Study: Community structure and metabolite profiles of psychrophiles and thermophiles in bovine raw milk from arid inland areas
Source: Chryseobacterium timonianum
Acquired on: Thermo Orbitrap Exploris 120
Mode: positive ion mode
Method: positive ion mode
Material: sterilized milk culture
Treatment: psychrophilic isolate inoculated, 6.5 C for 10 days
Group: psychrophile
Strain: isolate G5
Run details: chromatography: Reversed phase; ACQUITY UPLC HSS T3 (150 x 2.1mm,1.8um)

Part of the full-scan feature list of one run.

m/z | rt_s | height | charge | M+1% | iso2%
227.1263 | 323 | 8.0e4 | - | - | -
315.6316 | 323 | 5.2e4 | - | - | -
313.1995 | 323 | 5.0e4 | - | - | -
183.1018 | 323 | 5.0e4 | - | - | -
119.0898 | 323 | 3.7e4 | - | - | -
430.6539 | 323 | 8.0e4 | - | - | -
112.5199 | 323 | 6.7e4 | - | - | -
197.1177 | 323 | 5.3e4 | - | - | -
265.1420 | 323 | 4.3e4 | - | - | -
284.2587 | 323 | 4.1e4 | - | - | -
177.1276 | 323 | 3.6e4 | - | - | -
362.3274 | 324 | 1.3e5 | - | - | -
847.2990 | 324 | 8.1e4 | - | - | -
120.0270 | 324 | 4.2e4 | - | - | -
496.3409 | 324 | 4.0e4 | - | - | -
321.2343 | 324 | 3.4e4 | - | - | -
130.0865 | 324 | 4.3e4 | - | - | -
272.2590 | 324 | 2.4e5 | - | - | -
528.2647 | 324 | 5.3e4 | - | - | -
184.1700 | 324 | 4.3e4 | - | - | -
254.2120 | 324 | 1.9e5 | - | - | -
248.1438 | 324 | 5.8e4 | - | - | -
130.9666 | 324 | 4.9e4 | - | - | -
156.9662 | 324 | 4.5e4 | - | - | -
419.1669 | 324 | 3.8e4 | - | - | -
348.2828 | 324 | 3.7e4 | - | - | -
272.2226 | 325 | 1.6e5 | 1 | 15 | -
237.1490 | 325 | 5.0e4 | - | - | -
424.1225 | 325 | 4.9e4 | - | - | -
262.1784 | 325 | 2.1e5 | 1 | 15 | -
116.9621 | 325 | 2.0e5 | - | - | -
192.1387 | 325 | 1.3e5 | - | - | -
240.1964 | 325 | 1.3e5 | - | - | -
268.2640 | 325 | 1.1e5 | - | - | -
195.1019 | 325 | 1.0e5 | - | - | -
305.1732 | 325 | 4.2e4 | - | - | -
294.2048 | 325 | 4.2e4 | - | - | -
165.0914 | 325 | 3.7e4 | - | - | -
352.2522 | 325 | 4.7e4 | - | - | -
200.1650 | 326 | 5.0e4 | - | - | -
265.1790 | 326 | 4.9e4 | - | - | -
323.7440 | 326 | 7.3e4 | - | - | -
390.3587 | 326 | 5.0e4 | - | - | -
346.3323 | 326 | 2.4e5 | 1 | 23 | -
112.5200 | 327 | 7.9e4 | - | - | -
650.8076 | 327 | 4.7e4 | - | - | -
321.2385 | 327 | 3.6e4 | - | - | -
645.9791 | 327 | 4.0e4 | - | - | -
156.9909 | 327 | 1.1e5 | - | - | -
238.1570 | 327 | 5.8e4 | - | - | -
191.1070 | 327 | 4.4e4 | - | - | -
312.2356 | 327 | 4.2e4 | - | - | -
433.8277 | 327 | 3.7e4 | - | - | -
554.2356 | 327 | 1.7e5 | 1 | 27 | -
321.9202 | 327 | 1.1e5 | 3 | 39 | -
576.2177 | 327 | 7.5e4 | 1 | 44 | -
258.2434 | 327 | 7.4e4 | - | - | -
214.2534 | 328 | 1.0e5 | - | - | -
201.9728 | 328 | 3.5e4 | - | - | -
251.2010 | 328 | 1.5e5 | - | - | -
481.8749 | 328 | 4.8e4 | - | - | -
266.1734 | 328 | 4.8e4 | - | - | -
309.2045 | 328 | 2.0e5 | 1 | 22 | -
645.4768 | 328 | 5.3e4 | - | - | -
355.1372 | 328 | 3.7e4 | - | - | -
140.0684 | 329 | 1.9e5 | - | - | -
401.2964 | 329 | 1.2e5 | 2 | 35 | -
225.0610 | 329 | 8.7e4 | - | - | -
181.1227 | 329 | 6.6e4 | - | - | -
300.2903 | 329 | 5.3e4 | - | - | -
224.0630 | 329 | 9.8e4 | - | - | -
424.3221 | 329 | 8.5e4 | - | - | -
259.1546 | 329 | 1.4e5 | - | - | -
185.0812 | 329 | 9.6e4 | - | - | -
203.0919 | 329 | 5.9e4 | - | - | -
175.1120 | 329 | 5.1e4 | - | - | -
403.2942 | 329 | 4.7e4 | - | - | -
270.2797 | 330 | 7.2e4 | - | - | -
129.0185 | 330 | 5.5e4 | - | - | -
252.1388 | 330 | 4.5e4 | - | - | -
391.2100 | 331 | 1.8e5 | 1 | 20 | -
255.1596 | 331 | 1.7e5 | 1 | 18 | -
321.1466 | 331 | 1.0e5 | - | - | -
386.2545 | 331 | 5.3e4 | - | - | -
344.3166 | 331 | 4.6e4 | - | - | -
286.3110 | 331 | 1.9e5 | 1 | 19 | -
315.4311 | 331 | 3.9e4 | - | - | -
179.1070 | 331 | 8.1e4 | - | - | -
362.3274 | 331 | 6.9e4 | - | - | -
119.5280 | 331 | 4.3e4 | - | - | -
329.3169 | 331 | 3.6e4 | - | - | -
346.2959 | 332 | 2.4e5 | 1 | 23 | -
368.3141 | 332 | 7.2e4 | - | - | -
193.1227 | 332 | 4.9e4 | - | - | -
374.2716 | 332 | 1.4e5 | 3 | 47 | -
306.2433 | 332 | 4.0e4 | - | - | -
261.1943 | 332 | 3.9e4 | - | - | -
376.3428 | 332 | 3.6e4 | - | - | -
102.0915 | 332 | 4.9e4 | - | - | -
327.1058 | 333 | 1.5e5 | - | - | -
390.3587 | 333 | 1.2e5 | - | - | -
665.2677 | 333 | 7.8e4 | - | - | -
115.9643 | 333 | 1.2e5 | - | - | -
114.9717 | 333 | 3.6e4 | - | - | -
453.3698 | 333 | 3.5e4 | - | - | -
355.2883 | 333 | 3.4e4 | - | - | -
197.1652 | 333 | 5.4e4 | - | - | -
350.2517 | 333 | 3.7e4 | - | - | -
317.2889 | 333 | 3.5e4 | - | - | -
101.5089 | 333 | 8.6e4 | - | - | -
249.1475 | 333 | 3.8e4 | - | - | -
383.1840 | 334 | 4.1e4 | - | - | -
594.1594 | 334 | 3.6e4 | - | - | -
279.2323 | 334 | 1.8e5 | 1 | 23 | -
297.2431 | 334 | 1.1e5 | - | - | -
110.0086 | 334 | 1.0e5 | - | - | -
847.2992 | 334 | 6.9e4 | - | - | -
429.2233 | 334 | 6.4e4 | - | - | -
238.1079 | 334 | 6.2e4 | - | - | -
429.1877 | 334 | 4.1e4 | - | - | -
207.1381 | 334 | 3.7e4 | - | - | -
199.1697 | 334 | 3.5e4 | - | - | -
225.1489 | 334 | 3.7e5 | 1 | 16 | -
483.1959 | 334 | 8.9e4 | - | - | -
403.2941 | 334 | 7.3e4 | - | - | -
418.3171 | 334 | 5.6e4 | - | - | -
402.3223 | 334 | 4.7e4 | - | - | -
101.0111 | 334 | 4.0e4 | - | - | -
315.6320 | 334 | 3.6e4 | - | - | -
214.2534 | 335 | 1.3e5 | - | - | -
316.3027 | 335 | 9.7e4 | - | - | -
112.5200 | 335 | 8.3e4 | - | - | -
416.1558 | 335 | 6.9e4 | - | - | -
359.2411 | 335 | 6.6e4 | - | - | -
293.2328 | 335 | 5.6e4 | - | - | -
319.3304 | 335 | 4.5e4 | - | - | -
328.2487 | 335 | 2.0e5 | - | - | -
316.3409 | 335 | 1.1e5 | - | - | -
271.2272 | 335 | 7.7e4 | - | - | -
315.2152 | 335 | 6.2e4 | - | - | -
199.0154 | 335 | 4.6e4 | - | - | -
429.7240 | 335 | 3.6e4 | - | - | -
305.1735 | 335 | 3.5e4 | - | - | -
269.2116 | 335 | 1.8e5 | 1 | 19 | -
338.3038 | 335 | 7.3e4 | - | - | -
454.1119 | 335 | 4.3e4 | - | - | -
315.1233 | 335 | 3.7e4 | - | - | -
461.2139 | 336 | 2.6e5 | 1 | 27 | -
915.7062 | 336 | 4.5e4 | - | - | -
236.1843 | 336 | 4.1e4 | - | - | -
297.1679 | 336 | 3.3e5 | 1 | 17 | -
384.1297 | 336 | 5.8e4 | - | - | -
353.1730 | 336 | 4.1e4 | - | - | -
496.3041 | 336 | 3.6e4 | - | - | -
172.1529 | 336 | 3.4e4 | - | - | -
302.2696 | 336 | 3.6e5 | - | - | -
300.2901 | 336 | 1.5e5 | 1 | 20 | -
275.1858 | 336 | 1.2e5 | - | - | -
287.2223 | 336 | 8.2e4 | - | - | -
288.2541 | 336 | 4.3e4 | - | - | -
329.2524 | 336 | 4.1e4 | - | - | -
141.0913 | 336 | 4.0e4 | - | - | -
251.2009 | 336 | 1.7e5 | 1 | 18 | -
309.2045 | 336 | 8.8e4 | - | - | -
141.9938 | 336 | 4.0e4 | - | - | -
277.2167 | 337 | 7.0e4 | - | - | -
280.1891 | 337 | 6.9e4 | - | - | -
299.1838 | 337 | 5.3e4 | - | - | -
258.2068 | 337 | 5.1e4 | - | - | -
312.2903 | 337 | 4.2e4 | - | - | -
264.1939 | 337 | 1.8e5 | - | - | -
265.1052 | 337 | 1.6e5 | - | - | -
688.2009 | 337 | 4.2e4 | - | - | -
398.3061 | 337 | 3.8e4 | - | - | -
171.1383 | 337 | 3.7e4 | - | - | -
242.2119 | 338 | 2.4e5 | 1 | 14 | -
453.3370 | 338 | 1.1e5 | 1 | 41 | -
249.2064 | 338 | 9.0e4 | - | - | -
344.2803 | 338 | 8.0e4 | - | - | -
360.6146 | 338 | 7.4e4 | - | - | -
331.3041 | 338 | 4.2e4 | - | - | -
343.2100 | 338 | 1.2e5 | - | - | -
516.8544 | 338 | 9.8e4 | 2 | 66 | -
108.0230 | 338 | 9.0e4 | - | - | -
847.6997 | 338 | 6.3e4 | - | - | -
321.2275 | 338 | 4.7e4 | - | - | -
360.3478 | 338 | 3.2e5 | 1 | 24 | -
271.1886 | 338 | 3.0e5 | 1 | 17 | -
316.3021 | 338 | 2.7e5 | - | - | -
306.2432 | 338 | 1.3e5 | - | - | -
277.1800 | 338 | 1.0e5 | - | - | -
286.2744 | 338 | 1.0e5 | - | - | -
317.3003 | 338 | 7.2e4 | - | - | -
134.9727 | 338 | 6.2e4 | - | - | -
140.9959 | 338 | 6.1e4 | - | - | -
225.1853 | 338 | 4.2e4 | - | - | -
449.1493 | 338 | 4.1e4 | - | - | -
262.1441 | 338 | 4.0e4 | - | - | -
323.2421 | 339 | 1.9e5 | - | - | -
316.3529 | 339 | 1.6e5 | - | - | -
319.3302 | 339 | 1.3e5 | - | - | -
132.5314 | 339 | 1.1e5 | - | - | -
262.2534 | 339 | 9.0e4 | - | - | -
393.6192 | 339 | 7.4e4 | - | - | -
330.2501 | 339 | 7.2e4 | - | - | -
282.2796 | 339 | 5.8e4 | - | - | -
847.9003 | 339 | 4.4e4 | - | - | -
276.2687 | 339 | 4.3e4 | - | - | -
907.5358 | 339 | 4.3e4 | - | - | -
539.9160 | 339 | 4.3e4 | - | - | -
149.9882 | 339 | 4.2e4 | - | - | -
265.1796 | 339 | 4.1e4 | - | - | -
169.9775 | 339 | 3.7e4 | - | - | -
158.9921 | 339 | 3.4e4 | - | - | -
274.0927 | 339 | 5.3e4 | - | - | -
334.1139 | 339 | 4.5e4 | - | - | -
167.1069 | 339 | 4.0e4 | - | - | -
374.3273 | 339 | 3.9e4 | - | - | -
407.8479 | 339 | 3.7e4 | - | - | -
141.9835 | 339 | 1.2e5 | - | - | -
330.5009 | 339 | 8.9e4 | - | - | -
315.4311 | 339 | 4.2e4 | - | - | -
156.1205 | 339 | 4.1e4 | - | - | -
732.5534 | 339 | 3.8e4 | - | - | -
413.3784 | 339 | 3.5e4 | - | - | -
185.9889 | 339 | 3.5e4 | - | - | -
116.9621 | 339 | 2.4e5 | - | - | -
130.5218 | 339 | 1.3e5 | - | - | -
256.3003 | 339 | 8.5e4 | - | - | -
231.1244 | 339 | 5.5e4 | - | - | -
117.9597 | 339 | 5.5e4 | - | - | -
393.9534 | 339 | 4.5e4 | - | - | -
114.0551 | 339 | 4.1e4 | - | - | -
227.9833 | 339 | 3.7e4 | - | - | -
229.1802 | 339 | 3.4e4 | - | - | -
172.9777 | 340 | 6.0e4 | - | - | -
175.9549 | 340 | 5.7e4 | - | - | -
330.3008 | 340 | 2.1e5 | - | - | -
109.0225 | 340 | 1.4e5 | - | - | -
266.1543 | 340 | 1.1e5 | - | - | -
432.2384 | 340 | 1.0e5 | - | - | -
225.1320 | 340 | 5.3e4 | - | - | -
279.1944 | 340 | 5.2e4 | - | - | -
186.9868 | 340 | 5.1e4 | - | - | -
910.5546 | 340 | 4.6e4 | - | - | -
275.1625 | 340 | 4.4e4 | - | - | -
687.5000 | 340 | 4.2e4 | - | - | -
526.4319 | 340 | 3.7e4 | - | - | -
119.0138 | 340 | 2.2e5 | - | - | -
460.2704 | 340 | 1.9e5 | 1 | 26 | -
360.2802 | 340 | 1.1e5 | - | - | -
679.2830 | 340 | 6.9e4 | - | - | -
407.3324 | 340 | 6.2e4 | - | - | -
453.1683 | 340 | 6.2e4 | - | - | -
709.5156 | 340 | 5.6e4 | - | - | -
263.1626 | 340 | 4.9e4 | - | - | -
871.5720 | 340 | 3.8e4 | - | - | -
276.1939 | 341 | 1.3e5 | - | - | -
254.2119 | 341 | 1.1e5 | - | - | -
298.2743 | 341 | 5.4e4 | - | - | -
336.2900 | 341 | 5.3e4 | - | - | -
209.0134 | 341 | 4.8e4 | - | - | -
523.4722 | 341 | 4.3e4 | - | - | -
374.3422 | 341 | 4.1e4 | - | - | -
108.0809 | 341 | 3.9e4 | - | - | -
125.0905 | 341 | 1.5e5 | - | - | -
161.9699 | 341 | 4.3e4 | - | - | -
267.1961 | 341 | 3.5e5 | 1 | 20 | -
307.1890 | 341 | 1.6e5 | - | - | -
251.2008 | 341 | 1.1e5 | - | - | -
148.9771 | 341 | 3.6e4 | - | - | -
109.1013 | 341 | 3.4e4 | - | - | -
412.3066 | 342 | 2.9e5 | 2 | 54 | -
434.3200 | 342 | 2.5e5 | - | - | -
357.2177 | 342 | 2.4e5 | 1 | 24 | -
110.5220 | 342 | 1.6e5 | - | - | -
343.3328 | 342 | 8.7e4 | - | - | -
978.7692 | 342 | 8.2e4 | - | - | -
240.1389 | 342 | 7.8e4 | - | - | -
177.1277 | 342 | 7.5e4 | - | - | -
456.3329 | 342 | 6.1e4 | - | - | -
379.2782 | 342 | 6.1e4 | - | - | -
433.4004 | 342 | 5.3e4 | - | - | -
319.2261 | 342 | 4.6e4 | - | - | -
333.2055 | 342 | 3.4e4 | - | - | -
228.2689 | 342 | 2.7e5 | - | - | -
113.0169 | 342 | 2.1e5 | - | - | -
376.3426 | 342 | 2.1e5 | 1 | 31 | -
285.2063 | 342 | 1.1e5 | - | - | -
101.0115 | 342 | 5.4e4 | - | - | -
207.1379 | 342 | 5.0e4 | - | - | -
120.0269 | 342 | 4.5e4 | - | - | -
812.6154 | 342 | 3.7e4 | - | - | -
298.3109 | 342 | 3.6e4 | - | - | -
570.4584 | 342 | 3.6e4 | - | - | -
263.2374 | 342 | 3.5e4 | - | - | -
395.1684 | 342 | 8.5e4 | - | - | -
165.9912 | 342 | 7.9e4 | - | - | -
143.0818 | 342 | 3.8e4 | - | - | -
384.3115 | 343 | 3.8e5 | 2 | 45 | -
382.3298 | 343 | 2.5e5 | 1 | 26 | -
434.8214 | 343 | 1.4e5 | - | - | -
767.6157 | 343 | 9.0e4 | - | - | -
365.1731 | 343 | 6.6e4 | - | - | -
137.1076 | 343 | 3.9e4 | - | - | -
315.1962 | 343 | 3.8e4 | - | - | -
179.1069 | 343 | 3.6e4 | - | - | -
286.3110 | 343 | 2.5e5 | - | - | -
242.2847 | 343 | 1.3e5 | - | - | -
417.2410 | 343 | 4.7e4 | - | - | -
669.1765 | 343 | 4.0e4 | - | - | -
435.8061 | 343 | 3.9e4 | - | - | -
354.2983 | 343 | 3.9e4 | - | - | -
184.9858 | 343 | 3.2e5 | - | - | -
518.4050 | 343 | 1.5e5 | - | - | -
208.0157 | 343 | 1.4e5 | - | - | -
352.0435 | 343 | 7.6e4 | - | - | -
315.3095 | 343 | 7.5e4 | - | - | -
395.1834 | 343 | 6.1e4 | - | - | -
255.1597 | 343 | 5.7e4 | - | - | -
395.3682 | 343 | 4.7e4 | - | - | -
131.5336 | 344 | 2.0e5 | - | - | -
144.9571 | 344 | 1.6e5 | - | - | -
378.9432 | 344 | 5.9e4 | - | - | -
295.1734 | 344 | 4.8e4 | - | - | -
330.3375 | 344 | 4.4e4 | - | - | -
745.5602 | 344 | 4.1e4 | - | - | -
350.0459 | 344 | 1.1e5 | - | - | -
934.7425 | 344 | 6.7e4 | - | - | -
331.2641 | 344 | 6.1e4 | - | - | -
143.9593 | 344 | 5.3e4 | - | - | -
317.1366 | 344 | 1.2e5 | - | - | -
177.0549 | 344 | 1.2e5 | - | - | -
223.0970 | 344 | 7.3e4 | - | - | -
235.1330 | 344 | 5.8e4 | - | - | -
686.2773 | 344 | 4.2e4 | - | - | -
231.1245 | 344 | 3.8e4 | - | - | -
518.3773 | 344 | 5.8e4 | - | - | -
104.1072 | 344 | 5.3e4 | - | - | -
344.3166 | 345 | 2.1e5 | 1 | 21 | -
302.3059 | 345 | 1.1e5 | - | - | -
293.2462 | 345 | 5.9e4 | - | - | -
483.3115 | 345 | 5.5e4 | - | - | -
265.1045 | 345 | 4.2e4 | - | - | -
287.0865 | 345 | 4.0e4 | - | - | -
423.2366 | 345 | 3.8e4 | - | - | -
174.9925 | 345 | 3.7e4 | - | - | -
517.9035 | 345 | 2.1e5 | 1 | 24 | -
311.1859 | 345 | 1.9e5 | 1 | 16 | -
555.4378 | 345 | 1.3e5 | 1 | 43 | -
306.2434 | 345 | 7.1e4 | - | - | -
323.7439 | 345 | 4.8e4 | - | - | -
585.4840 | 345 | 3.5e4 | - | - | -
331.0028 | 345 | 2.4e5 | - | - | -
251.0006 | 345 | 1.1e5 | - | - | -
252.9976 | 345 | 8.6e4 | - | - | -
256.3004 | 346 | 1.1e5 | - | - | -
847.4996 | 346 | 5.9e4 | - | - | -
113.0599 | 346 | 4.7e4 | - | - | -
398.1452 | 346 | 4.5e4 | - | - | -
277.1434 | 346 | 4.0e4 | - | - | -
447.1982 | 346 | 3.0e5 | 1 | 24 | -
475.2296 | 346 | 1.8e5 | 1 | 31 | -
524.3719 | 346 | 3.6e4 | - | - | -
181.1016 | 346 | 5.7e4 | - | - | -
406.3299 | 346 | 2.7e5 | - | - | -
219.1383 | 346 | 1.6e5 | - | - | -
469.2957 | 346 | 1.4e5 | 1 | 32 | -
371.3286 | 346 | 1.3e5 | 1 | 21 | -
495.3006 | 346 | 9.9e4 | 1 | 42 | -
451.2852 | 346 | 6.8e4 | - | - | -
336.2905 | 346 | 3.8e4 | - | - | -
140.9860 | 347 | 8.1e4 | - | - | -
181.0863 | 347 | 6.3e4 | - | - | -
298.2747 | 347 | 5.3e4 | - | - | -
296.2952 | 347 | 5.2e4 | - | - | -
574.3752 | 347 | 4.7e4 | - | - | -
238.1569 | 347 | 4.5e4 | - | - | -
761.2218 | 347 | 4.0e4 | - | - | -
309.2057 | 347 | 3.6e4 | - | - | -
511.3063 | 347 | 3.6e5 | 1 | 31 | -
139.9881 | 347 | 2.6e5 | - | - | -
338.2673 | 347 | 9.6e4 | - | - | -
342.2070 | 347 | 6.4e4 | - | - | -
702.5075 | 347 | 5.3e4 | - | - | -
392.8433 | 347 | 3.5e4 | - | - | -
316.2853 | 347 | 1.1e5 | - | - | -
343.2103 | 347 | 4.0e4 | - | - | -
410.3252 | 347 | 3.7e4 | - | - | -
226.9521 | 347 | 3.6e4 | - | - | -
300.3266 | 348 | 1.8e5 | - | - | -
418.3901 | 348 | 4.4e4 | - | - | -
963.5975 | 348 | 4.1e4 | - | - | -
380.2566 | 348 | 4.0e4 | - | - | -
796.5710 | 348 | 2.9e5 | 1 | 57 | -
407.3027 | 348 | 1.3e5 | - | - | -
237.6058 | 348 | 1.2e5 | - | - | -
219.1747 | 348 | 1.2e5 | - | - | -
449.3490 | 348 | 1.1e5 | - | - | -
167.1070 | 348 | 7.7e4 | - | - | -
